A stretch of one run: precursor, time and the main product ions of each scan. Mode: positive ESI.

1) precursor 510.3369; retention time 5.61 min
Ion m/z	104.107	132.107	133.106	166.041	177.113	178.107	185.134	202.063	252.141	278.075	333.813	340.882	344.050	346.902	375.235	390.881	400.887	422.811	425.225	463.180	488.887	510.342
INTENSITY	82	21	9	10	11	15	11	9	16	9	10	10	9	12	11	11	9	10	10	9	9	100

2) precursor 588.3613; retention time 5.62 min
Ion m/z	104.105	105.071	106.049	109.104	122.107	123.116	184.073	185.076	200.161	202.055	221.154	227.124	252.156	260.053	295.232	296.243	358.228	371.057	387.286	388.298	405.300	446.908
INTENSITY	16	14	10	11	10	15	100	20	12	10	10	9	10	11	19	10	10	11	42	25	16	11

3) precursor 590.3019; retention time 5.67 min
Ion m/z	104.107	131.091	139.113	147.119	149.131	159.121	184.072	185.071	209.016	227.160	260.055	268.009	279.155	295.246	316.107	331.257	359.174	387.280	403.285	405.295	415.068	570.339
INTENSITY	29	18	22	19	18	19	100	34	19	19	21	18	20	19	19	19	20	29	32	21	18	20

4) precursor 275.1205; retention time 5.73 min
Ion m/z	98.976	99.987	102.013	110.010	112.994	116.014	129.017	131.001	147.031	149.011	149.060	152.946	152.984	156.035	158.034	159.000	166.086	201.007	203.026	212.943	217.037	230.952
INTENSITY	26	34	15	15	30	15	15	100	40	43	24	22	22	84	15	22	27	22	28	18	22	14

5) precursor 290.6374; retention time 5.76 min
Ion m/z	104.106	112.990	121.102	125.000	145.033	162.946	166.066	180.955	181.025	183.030	184.034	184.072	185.081	192.955	201.039	210.971	228.974	233.082	240.099	245.935	250.091	251.096
INTENSITY	36	37	10	100	13	30	17	14	46	14	11	88	12	12	11	15	11	22	72	10	15	13

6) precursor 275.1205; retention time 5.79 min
Ion m/z	98.032	98.976	105.069	112.990	117.070	118.030	119.084	131.002	132.004	133.063	134.994	143.005	147.030	149.011	156.035	167.018	191.023	203.022	209.033	221.029	233.031	235.127
INTENSITY	13	30	20	17	18	16	17	100	14	14	12	15	15	47	78	13	17	17	13	14	15	15

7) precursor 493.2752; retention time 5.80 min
Ion m/z	91.058	105.070	108.088	109.063	121.100	127.038	131.085	145.101	147.082	147.116	155.070	161.134	175.153	183.063	184.072	185.077	211.101	238.142	261.150	333.240	379.189	405.249
INTENSITY	10	21	9	10	15	14	14	14	9	19	10	15	9	10	100	13	9	10	9	25	14	11

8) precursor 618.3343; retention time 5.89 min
Ion m/z	99.081	107.964	134.107	168.003	171.116	175.147	177.007	210.131	261.054	317.245	359.177	359.297	360.297	377.306	396.464	433.329	434.329	451.459	456.046	478.018	486.049	593.483
INTENSITY	15	14	15	14	15	28	13	14	14	18	13	64	26	23	16	100	38	22	15	13	15	15

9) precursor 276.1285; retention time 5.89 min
Ion m/z	91.057	99.987	105.070	106.066	117.071	119.019	119.084	125.005	131.002	145.104	147.030	149.011	152.948	156.034	157.040	158.998	173.134	185.010	194.935	195.106	205.046	214.044
INTENSITY	10	10	16	11	10	19	15	10	100	17	18	35	17	34	10	16	12	15	11	14	14	10

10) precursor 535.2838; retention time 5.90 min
Ion m/z	98.984	104.107	132.101	160.115	178.107	181.082	184.069	209.151	221.074	259.112	262.925	282.804	302.125	374.238	374.276	375.239	394.331	418.224	445.719	448.306	453.852	535.286
INTENSITY	3	26	7	3	4	3	3	3	3	3	3	3	3	3	3	3	3	3	3	3	3	100

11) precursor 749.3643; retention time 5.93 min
Ion m/z	129.076	158.966	191.063	272.065	301.165	317.216	383.683	403.237	404.257	407.220	418.852	514.787	548.123	587.337	595.740	634.827	656.251	666.343	686.054	693.099	746.906	749.373
INTENSITY	10	11	11	13	13	11	13	16	11	12	10	12	10	12	10	11	10	12	11	10	11	100

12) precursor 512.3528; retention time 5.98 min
Ion m/z	104.105	105.070	105.115	132.103	133.109	136.931	153.129	158.958	158.999	159.119	218.954	225.072	232.926	235.142	243.209	250.078	274.226	284.118	379.298	379.806	396.885	512.356
INTENSITY	30	9	9	48	10	8	9	8	10	9	8	8	8	8	8	12	8	9	11	9	9	100

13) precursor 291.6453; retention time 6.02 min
Ion m/z	104.111	109.104	111.040	131.004	136.932	145.964	153.030	162.946	167.043	170.040	178.063	184.075	193.062	210.964	211.096	219.111	220.104	228.974	229.992	240.105	241.110	248.118
INTENSITY	34	30	28	27	44	34	27	28	35	30	41	100	30	39	37	29	29	28	37	49	36	34

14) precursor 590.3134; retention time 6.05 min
Ion m/z	146.981	175.148	184.072	289.221	321.230	331.260	332.288	335.145	349.266	366.147	369.278	385.275	386.274	386.330	405.296	406.309	407.252	503.272	507.592	531.247	532.247	590.322
INTENSITY	100	16	21	17	13	27	14	12	23	13	18	16	23	13	61	36	64	17	14	89	52	19

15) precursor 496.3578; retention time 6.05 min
Ion m/z	133.086	180.036	188.130	191.071	196.004	212.953	232.928	236.148	237.153	238.154	262.135	277.106	300.350	301.106	313.920	332.890	335.262	338.894	339.990	478.350	479.358	496.363
INTENSITY	6	6	6	6	6	8	5	100	20	5	7	5	6	7	5	5	6	6	5	13	8	43

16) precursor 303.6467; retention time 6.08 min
Ion m/z	104.106	112.990	124.999	136.929	143.082	149.010	158.035	160.036	162.947	166.064	170.104	180.956	184.074	185.076	192.955	203.154	209.943	210.968	212.237	228.974	240.099	301.203
INTENSITY	100	30	60	33	31	27	29	24	35	24	21	41	96	21	56	25	20	56	36	27	31	21

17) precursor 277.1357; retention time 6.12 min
Ion m/z	93.071	96.015	98.974	99.987	104.109	105.071	109.036	117.019	119.019	131.002	133.102	137.062	147.034	149.032	156.035	165.040	167.036	177.009	177.029	194.940	212.947	235.060
INTENSITY	16	17	23	32	18	16	16	20	18	42	16	16	18	16	100	16	16	17	16	24	25	15

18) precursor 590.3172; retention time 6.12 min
Ion m/z	93.069	104.107	136.122	146.982	147.987	183.112	184.072	207.998	311.001	345.199	349.267	385.201	385.263	387.291	405.297	406.297	409.266	503.277	504.292	531.249	532.248	533.262
INTENSITY	20	47	19	59	25	17	51	38	20	19	26	17	17	17	55	33	32	35	38	100	36	39

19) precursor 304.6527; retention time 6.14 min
Ion m/z	104.109	110.975	112.989	124.999	159.118	162.943	166.061	180.959	181.027	181.052	183.969	184.073	194.040	210.965	212.233	220.075	228.977	231.070	240.100	257.104	259.093	267.130
INTENSITY	29	14	14	46	16	16	25	23	25	12	15	100	12	16	12	14	17	13	79	14	14	13

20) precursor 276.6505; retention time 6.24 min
Ion m/z	93.067	99.047	107.086	112.989	118.919	147.007	147.039	147.087	151.060	162.947	166.084	167.042	171.121	184.069	186.075	193.062	194.933	228.972	230.000	236.990	240.106	257.088
INTENSITY	23	21	18	100	18	22	26	17	18	17	17	19	17	47	17	20	17	18	20	19	17	20

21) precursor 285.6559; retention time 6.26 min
Ion m/z	101.948	112.990	130.998	132.964	135.114	136.929	158.037	175.014	184.074	186.967	206.941	207.205	207.999	210.972	221.154	224.099	228.983	231.125	236.982	240.032	273.011	280.080
INTENSITY	27	85	28	34	27	30	37	34	100	30	34	39	52	38	28	30	38	30	39	28	29	27

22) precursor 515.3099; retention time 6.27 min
Ion m/z	104.107	133.104	162.042	184.080	223.096	224.931	239.160	274.908	345.891	397.099	418.725	419.173	425.082	445.370	458.148	459.244	460.248	462.243	463.398	466.256	481.737	513.284
INTENSITY	100	16	17	15	15	14	14	15	16	19	14	13	19	15	14	92	26	17	16	16	13	13

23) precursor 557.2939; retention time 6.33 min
Ion m/z	109.100	111.112	123.118	131.089	190.996	201.187	221.224	239.236	240.239	242.089	244.994	254.142	257.247	265.105	294.192	313.273	314.281	339.165	340.160	341.210	357.173	358.182
INTENSITY	9	10	6	6	11	6	9	90	10	6	10	6	19	6	6	100	27	18	8	7	13	8

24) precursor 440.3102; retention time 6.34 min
Ion m/z	103.052	109.102	155.010	157.015	243.016	243.137	249.116	250.050	263.842	266.283	267.289	268.292	284.296	285.294	290.103	301.086	357.172	363.192	364.263	365.265	378.198	395.194
INTENSITY	4	6	10	6	5	5	5	4	5	100	27	11	23	7	6	5	5	5	14	8	5	5

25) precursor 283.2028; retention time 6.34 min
Ion m/z	104.107	112.991	118.920	130.027	130.082	131.001	136.932	141.074	154.938	155.086	162.946	180.957	181.102	183.114	184.073	192.957	196.122	198.966	223.144	240.033	244.026	246.047
INTENSITY	62	38	38	20	12	32	72	12	18	18	100	62	15	13	75	32	15	27	16	16	12	16

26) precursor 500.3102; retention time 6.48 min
Ion m/z	106.066	121.102	124.077	124.999	125.085	139.017	168.975	181.028	186.032	187.035	203.045	204.042	205.044	206.058	237.081	260.066	279.268	287.158	324.126	415.202	445.266	500.316
INTENSITY	97	16	94	50	19	19	17	57	21	24	15	100	25	16	16	38	16	33	21	18	29	74

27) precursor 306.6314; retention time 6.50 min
Ion m/z	91.061	95.086	107.093	112.051	131.087	132.089	135.056	135.115	136.930	137.008	145.099	154.941	159.115	174.951	192.953	199.146	210.968	224.964	229.193	250.122	267.999	299.045
INTENSITY	21	30	24	23	20	21	21	24	68	21	23	100	33	20	72	20	93	20	24	22	28	20

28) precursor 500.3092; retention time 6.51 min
Ion m/z	46.034	106.064	124.075	125.001	125.080	150.964	151.070	181.026	182.034	204.041	205.045	213.037	244.069	260.069	339.154	359.200	360.926	363.300	373.168	384.275	483.296	500.316
INTENSITY	20	100	98	15	18	18	17	54	16	65	16	16	17	65	17	15	16	15	17	15	15	92

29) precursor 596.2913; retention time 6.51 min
Ion m/z	67.053	123.118	147.986	160.924	162.973	207.998	214.997	249.151	262.919	282.043	313.970	327.192	328.378	371.229	389.300	491.256	493.274	506.200	509.262	510.265	535.293	596.293
INTENSITY	29	13	15	14	12	34	13	17	12	14	13	15	15	13	19	24	23	13	100	29	17	57

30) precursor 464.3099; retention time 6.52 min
Ion m/z	95.086	98.102	99.094	100.078	109.100	140.147	149.134	191.123	221.219	233.120	262.931	292.299	292.341	293.299	310.306	311.317	351.420	380.275	388.884	390.285	403.209	445.297
INTENSITY	12	10	12	13	12	12	11	12	12	13	11	100	14	38	29	19	11	13	12	12	12	15

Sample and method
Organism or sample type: Acropora yongei
Instrument: maXis
Study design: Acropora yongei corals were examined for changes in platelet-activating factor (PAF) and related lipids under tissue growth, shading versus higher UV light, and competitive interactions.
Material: coral tissue extract
Method: C18 UPLC, positive ESI, maXis Q-TOF
Extract: 70% methanol
Title: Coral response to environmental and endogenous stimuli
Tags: coral, bleaching, growth, ontogeny
